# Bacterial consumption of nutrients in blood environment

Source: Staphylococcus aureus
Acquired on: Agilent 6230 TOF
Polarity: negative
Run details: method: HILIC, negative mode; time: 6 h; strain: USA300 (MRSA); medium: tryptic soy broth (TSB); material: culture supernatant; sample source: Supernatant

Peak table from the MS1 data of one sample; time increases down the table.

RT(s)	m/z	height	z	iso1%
201	761.417	6.0e3	-	-
201	496.085	5.5e3	-	-
202	371.081	2.0e4	-	-
202	358.183	1.8e4	-	-
202	383.114	9.7e3	-	-
202	453.151	5.5e3	-	-
203	486.183	4.4e4	1	28
203	264.074	3.3e4	-	-
203	266.073	1.4e4	-	-
203	617.002	1.3e4	-	-
203	406.177	1.3e4	-	-
203	531.165	1.2e4	-	-
203	413.165	8.5e3	-	-
203	464.158	7.4e3	-	-
203	806.112	6.8e3	-	-
203	798.965	6.8e3	-	-
203	736.962	5.8e3	-	-
204	657.020	1.9e4	-	-
204	679.003	1.6e4	-	-
204	568.156	1.3e4	-	-
204	730.257	1.3e4	-	-
204	417.077	1.1e4	-	-
204	615.260	8.4e3	-	-
204	408.179	8.1e3	-	-
204	667.297	8.0e3	1	55
204	623.198	7.5e3	-	-
204	471.266	7.3e3	-	-
204	776.981	7.2e3	-	-
204	529.225	5.6e3	-	-
205	559.044	3.3e4	-	-
205	573.251	1.7e4	1	37
205	141.923	1.2e4	-	-
205	613.273	1.1e4	-	-
205	489.259	8.9e3	-	-
205	669.254	6.4e3	-	-
205	498.062	5.9e3	-	-
206	538.146	1.3e4	-	-
206	606.173	6.8e3	-	-
206	695.264	6.8e3	-	-
207	537.061	4.6e4	1	17
207	686.157	3.5e4	1	36
207	441.033	1.7e4	-	-
207	1021.124	1.2e4	-	-
207	614.275	8.1e3	-	-
207	837.299	7.0e3	-	-
207	981.101	6.2e3	-	-
207	499.114	6.1e3	-	-
207	619.001	5.8e3	-	-
207	1043.102	5.6e3	-	-
207	752.229	5.6e3	-	-
208	339.084	1.1e4	-	-
208	617.240	8.1e3	-	-
208	560.048	5.9e3	-	-
209	375.066	9.4e3	-	-
209	513.119	8.7e3	-	-
209	653.288	8.2e3	-	-
209	581.095	7.4e3	-	-
209	1057.891	7.1e3	-	-
209	480.106	6.6e3	-	-
209	1037.978	6.2e3	-	-
209	431.147	5.7e3	-	-
210	579.207	4.3e4	1	31
210	497.044	3.6e4	-	-
210	901.159	3.3e4	1	27
210	507.075	2.3e4	-	-
210	214.081	1.4e4	-	-
210	1145.295	7.3e3	-	-
210	582.098	5.5e3	-	-
211	685.242	2.0e4	-	-
211	741.183	2.0e4	1	36
211	537.160	1.1e4	-	-
211	923.139	9.8e3	-	-
211	635.245	6.8e3	-	-
211	899.118	5.5e3	-	-
212	445.072	5.0e4	1	15
212	683.224	5.0e4	-	-
212	571.268	2.9e4	1	29
212	580.101	2.6e4	-	-
212	751.212	1.8e4	1	40
212	513.061	1.7e4	-	-
212	861.141	1.3e4	1	31
212	654.304	1.2e4	-	-
212	803.182	1.2e4	1	33
212	507.137	9.9e3	-	-
212	987.336	9.0e3	-	-
212	545.202	7.1e3	-	-
212	959.113	7.0e3	-	-
212	1021.624	6.9e3	-	-
212	787.190	5.8e3	-	-
213	831.386	3.8e4	1	44
213	777.159	3.5e4	1	31
213	839.159	3.1e4	1	34
213	459.043	2.0e4	1	27
213	684.237	1.5e4	-	-
213	260.089	1.2e4	-	-
213	521.178	1.1e4	1	44
213	503.031	8.5e3	-	-
213	477.012	8.1e3	-	-
213	575.062	7.2e3	-	-
213	656.313	7.0e3	-	-
213	809.168	6.4e3	-	-
213	714.326	6.3e3	-	-
213	835.121	6.1e3	-	-
213	436.047	6.0e3	-	-
213	819.196	5.6e3	-	-
214	499.043	1.3e4	-	-
214	711.258	8.7e3	-	-
214	660.230	7.3e3	-	-
215	523.090	1.8e4	-	-
215	897.118	7.5e3	-	-
215	339.123	5.6e3	-	-
216	435.043	3.3e4	-	-
216	437.045	2.1e4	1	20
216	603.171	1.4e4	-	-
216	670.329	1.4e4	1	39
216	671.226	9.0e3	-	-
216	382.104	8.9e3	-	-
216	565.031	8.7e3	-	-
216	668.289	5.5e3	-	-
216	1009.312	5.5e3	-	-
216	919.101	5.5e3	-	-
218	716.321	1.9e4	1	40
218	365.091	1.5e4	-	-
218	557.001	9.0e3	-	-
218	515.059	5.9e3	-	-
218	204.972	5.8e3	-	-
219	406.116	1.9e4	-	-
219	555.002	1.2e4	-	-
219	537.263	1.0e4	-	-
219	611.242	8.5e3	-	-
219	581.039	6.8e3	-	-
220	865.367	2.2e4	1	42
220	397.170	6.0e3	-	-
221	328.180	9.2e3	-	-
222	239.981	4.6e4	1	11
222	823.554	2.9e4	1	52
222	603.254	9.3e3	-	-
222	599.247	6.0e3	-	-
222	572.277	5.6e3	-	-
223	265.055	2.4e4	-	-
223	419.137	1.4e4	-	-
223	182.031	9.5e3	-	-
223	464.156	8.4e3	-	-
223	436.131	7.9e3	-	-
223	216.927	6.1e3	-	-
224	290.076	2.0e4	1	29
224	154.969	8.9e3	-	-
224	513.228	8.2e3	-	-
224	363.115	6.0e3	-	-
225	309.089	3.6e4	1	25
225	612.263	3.5e4	-	-
225	343.133	2.7e4	-	-
225	815.342	1.3e4	1	54
225	482.191	1.1e4	-	-
225	303.150	9.5e3	-	-
225	357.113	9.0e3	-	-
225	371.141	6.9e3	-	-
225	434.155	6.7e3	-	-
225	407.160	6.1e3	-	-
225	339.191	5.7e3	-	-
226	226.038	2.2e4	-	-
226	311.078	1.7e4	-	-
226	319.084	1.6e4	-	-
226	470.194	1.2e4	-	-
226	1037.990	7.3e3	-	-
227	220.070	8.8e3	-	-
227	154.966	8.0e3	-	-
227	275.067	7.3e3	-	-
227	483.211	6.5e3	-	-
227	472.236	6.4e3	-	-
228	621.229	3.7e4	1	32
228	643.210	2.5e4	-	-
228	455.247	1.8e4	1	42
228	154.927	1.6e4	-	-
228	351.178	1.5e4	-	-
228	421.133	1.1e4	-	-
228	494.172	7.5e3	-	-
228	375.104	7.2e3	-	-
228	401.155	7.2e3	-	-
228	296.097	7.0e3	-	-
228	503.200	6.1e3	-	-
229	325.115	2.3e4	-	-
229	613.265	1.4e4	-	-
229	312.189	1.1e4	-	-
229	301.122	8.6e3	-	-
229	360.115	7.9e3	-	-
229	473.241	7.1e3	-	-
229	641.166	6.7e3	-	-
229	285.141	6.0e3	-	-
229	623.201	6.0e3	-	-
230	415.216	3.0e4	-	-
230	533.214	1.9e4	-	-
230	701.167	1.2e4	-	-
230	421.185	9.6e3	-	-
230	361.150	8.9e3	-	-
230	649.200	7.8e3	-	-
230	235.038	7.6e3	-	-
230	759.126	7.1e3	-	-
230	501.224	6.9e3	-	-
230	454.183	6.4e3	-	-
230	418.166	5.9e3	-	-
230	1069.493	5.7e3	-	-
231	424.183	2.5e4	-	-
231	817.445	2.2e4	1	50
231	273.136	1.3e4	-	-
231	652.296	1.1e4	1	52
231	375.188	1.0e4	-	-
231	432.177	1.0e4	1	45
231	430.194	9.9e3	-	-
231	535.218	9.2e3	-	-
231	235.042	9.1e3	-	-
231	763.168	8.8e3	-	-
231	644.215	8.2e3	-	-
231	310.099	7.4e3	-	-
231	626.274	6.9e3	-	-
231	659.227	6.1e3	-	-
231	320.115	6.0e3	-	-
231	644.280	5.5e3	-	-
232	342.165	4.4e4	-	-
232	581.210	4.0e4	1	35
232	331.146	1.0e4	-	-
232	639.169	9.3e3	-	-
232	592.256	7.1e3	-	-
232	294.104	7.0e3	-	-
232	460.170	6.8e3	-	-
232	821.124	5.9e3	-	-
232	494.181	5.8e3	-	-
233	298.077	1.3e4	-	-
233	337.147	1.0e4	-	-
233	317.113	9.5e3	-	-
233	271.125	9.3e3	-	-
233	395.166	7.6e3	-	-
233	402.214	6.7e3	-	-
233	534.221	6.4e3	-	-
233	585.230	5.8e3	-	-
234	225.010	2.0e4	-	-
234	269.039	1.7e4	-	-
234	723.366	1.7e4	-	-
234	591.240	1.5e4	-	-
234	279.136	1.1e4	-	-
234	189.033	1.1e4	-	-
234	466.154	9.7e3	-	-
234	409.183	9.0e3	-	-
234	271.064	8.8e3	-	-
234	104.953	8.8e3	-	-
234	357.108	8.7e3	-	-
234	300.056	7.7e3	-	-
234	335.153	6.6e3	-	-
234	542.259	5.9e3	-	-
234	611.232	5.7e3	-	-
235	464.155	1.9e4	-	-
235	368.151	9.0e3	-	-
235	419.198	8.8e3	-	-
235	473.246	7.8e3	-	-
235	985.442	6.1e3	-	-
235	458.185	6.0e3	-	-
235	156.924	5.6e3	-	-
235	262.064	5.6e3	-	-
235	385.161	5.5e3	-	-
235	703.166	5.5e3	-	-
236	324.106	9.6e3	-	-
236	457.236	8.6e3	-	-
236	411.110	7.9e3	-	-
236	124.995	6.3e3	-	-
236	711.254	6.3e3	-	-
237	598.515	1.3e4	-	-
237	422.128	1.2e4	-	-
237	296.101	1.0e4	-	-
237	452.146	9.4e3	-	-
237	133.012	8.5e3	-	-
237	326.114	7.7e3	-	-
237	443.213	6.0e3	-	-
237	180.059	6.0e3	-	-
237	508.239	5.6e3	-	-
238	353.140	2.6e4	-	-
238	140.985	1.7e4	-	-
238	426.181	1.7e4	-	-
238	236.090	1.0e4	-	-
238	321.102	8.0e3	-	-
238	486.215	5.6e3	-	-
239	102.956	2.2e4	-	-
239	421.174	1.2e4	-	-
239	487.215	8.4e3	-	-
239	157.010	8.1e3	-	-
239	311.132	7.7e3	-	-
239	626.547	5.8e3	-	-
240	165.021	2.0e4	-	-
240	307.103	1.9e4	-	-
240	445.190	1.3e4	-	-
240	390.142	1.3e4	-	-
240	481.255	8.6e3	-	-
240	542.147	8.3e3	-	-
240	439.258	6.5e3	-	-
240	240.087	6.3e3	-	-
240	608.299	5.9e3	-	-
240	332.126	5.8e3	-	-
240	438.197	5.8e3	-	-
240	566.166	5.7e3	-	-
241	422.189	1.2e4	-	-
241	452.137	9.0e3	-	-
241	694.271	8.1e3	-	-
241	369.136	7.5e3	-	-
241	427.195	7.4e3	-	-
241	443.222	7.2e3	-	-
241	724.373	6.8e3	-	-
242	405.121	1.0e4	-	-
242	413.175	8.8e3	-	-
242	427.204	8.2e3	-	-
242	288.063	8.1e3	-	-
242	272.072	7.4e3	-	-
242	579.206	6.2e3	-	-
242	959.992	5.5e3	-	-
243	247.098	9.6e3	-	-
243	248.040	7.2e3	-	-
243	468.272	5.9e3	-	-
243	154.035	5.5e3	-	-
244	225.060	4.8e4	-	-
244	499.184	3.4e4	-	-
244	334.153	2.6e4	-	-
244	289.136	2.2e4	-	-
244	155.011	1.8e4	-	-
244	450.143	1.7e4	-	-
244	409.197	1.4e4	-	-
244	457.246	1.2e4	-	-
244	423.178	9.8e3	-	-
244	501.226	9.3e3	-	-
244	403.171	9.1e3	-	-
244	243.057	9.0e3	-	-
244	385.154	8.7e3	-	-
244	417.140	8.5e3	-	-
244	321.108	8.3e3	-	-
244	601.527	8.2e3	-	-
244	795.223	6.8e3	-	-
244	592.269	5.6e3	-	-
245	475.154	2.1e4	-	-
245	451.228	1.4e4	-	-
245	534.289	7.7e3	-	-
245	288.113	7.4e3	-	-
245	232.941	6.7e3	-	-
245	555.245	6.4e3	-	-
245	478.207	5.8e3	-	-
245	363.149	5.7e3	-	-
246	241.090	2.5e4	-	-
246	307.095	1.3e4	-	-
246	111.867	6.7e3	-	-
246	1037.984	5.6e3	-	-
247	305.083	2.5e4	-	-
247	287.114	2.1e4	-	-
247	415.207	2.0e4	-	-
247	374.200	1.5e4	-	-
247	773.244	1.3e4	1	45
247	194.937	9.9e3	-	-
247	468.207	9.6e3	-	-
247	164.011	6.4e3	-	-
248	355.090	3.6e4	-	-
248	337.156	2.6e4	-	-
248	573.495	1.8e4	-	-
248	511.131	1.2e4	-	-
248	483.200	7.8e3	-	-
248	487.222	7.5e3	-	-
248	460.167	6.9e3	-	-
249	452.143	8.5e3	-	-
249	243.053	7.7e3	-	-
250	119.035	3.9e4	-	-
250	419.197	1.4e4	-	-
250	303.150	1.3e4	-	-
250	346.150	7.4e3	-	-
250	536.272	6.6e3	-	-
250	174.985	6.2e3	-	-
250	601.255	6.0e3	-	-
250	783.394	5.8e3	-	-
250	627.555	5.8e3	-	-
251	588.321	6.8e3	-	-
252	417.121	1.7e4	-	-
252	574.497	7.5e3	-	-
252	232.943	7.2e3	-	-
252	557.259	7.0e3	-	-
252	431.178	6.9e3	-	-
252	522.318	6.1e3	-	-
253	162.021	3.9e4	-	-
253	599.526	2.4e4	1	40
253	276.016	2.2e4	-	-
253	384.161	2.0e4	-	-
253	417.124	1.6e4	-	-
253	239.058	1.5e4	-	-
253	735.451	1.4e4	-	-
253	402.216	1.4e4	-	-
253	403.179	1.2e4	-	-
253	65.999	1.0e4	-	-
253	363.169	9.4e3	-	-
253	238.930	8.2e3	-	-
253	476.157	7.9e3	-	-
253	361.147	7.7e3	-	-
253	632.357	5.8e3	-	-
253	420.202	5.7e3	-	-
254	292.149	4.8e4	-	-
254	448.227	3.9e4	-	-
254	329.144	3.7e4	-	-
254	488.232	3.7e4	-	-
254	353.151	3.2e4	-	-
